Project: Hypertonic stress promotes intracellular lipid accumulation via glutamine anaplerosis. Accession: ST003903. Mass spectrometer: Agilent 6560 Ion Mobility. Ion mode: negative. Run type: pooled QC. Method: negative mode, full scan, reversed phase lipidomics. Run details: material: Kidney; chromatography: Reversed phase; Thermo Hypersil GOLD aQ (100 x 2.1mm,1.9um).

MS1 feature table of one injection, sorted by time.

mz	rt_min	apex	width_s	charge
1049.064	15.95	9.0e3	14	-
1045.066	15.95	8.9e3	12	-
1059.066	15.95	7.8e3	21	-
241.007	15.96	1.5e4	36	-
242.988	15.96	1.3e4	13	-
317.003	15.96	1.3e4	58	-
244.986	15.98	1.6e4	26	-
245.002	15.98	1.5e4	25	-
243.004	15.98	9.1e3	13	-
1053.068	15.98	8.7e3	16	-
1057.067	15.98	8.1e3	22	-
176.998	16.00	1.2e4	149	-
776.756	16.00	9.0e3	14	-
891.833	16.01	9.4e3	19	-
285.206	16.01	9.1e3	16	-
940.686	16.03	2.1e4	16	1
760.621	16.03	1.7e4	9	-
854.626	16.03	9.2e3	4	-
829.799	16.05	2.0e4	11	1
733.715	16.05	7.9e3	9	-
982.665	16.05	7.7e3	6	-
264.995	16.06	1.2e4	10	-
663.630	16.06	8.5e3	15	-
851.663	16.08	1.1e4	14	-
806.765	16.08	8.5e3	9	-
876.681	16.09	2.1e4	20	-
799.668	16.09	2.0e4	20	1
995.664	16.09	1.2e4	21	-
239.059	16.09	1.2e4	4	-
1687.362	16.09	1.1e4	10	1
1030.784	16.09	1.1e4	7	1
757.743	16.09	9.8e3	5	-
854.660	16.09	9.4e3	5	-
956.656	16.09	7.9e3	11	-
577.592	16.11	1.4e4	24	-
745.740	16.11	1.2e4	21	-
866.663	16.13	1.0e4	17	-
262.993	16.13	9.3e3	6	-
818.800	16.13	8.3e3	13	-
850.666	16.14	1.6e4	20	-
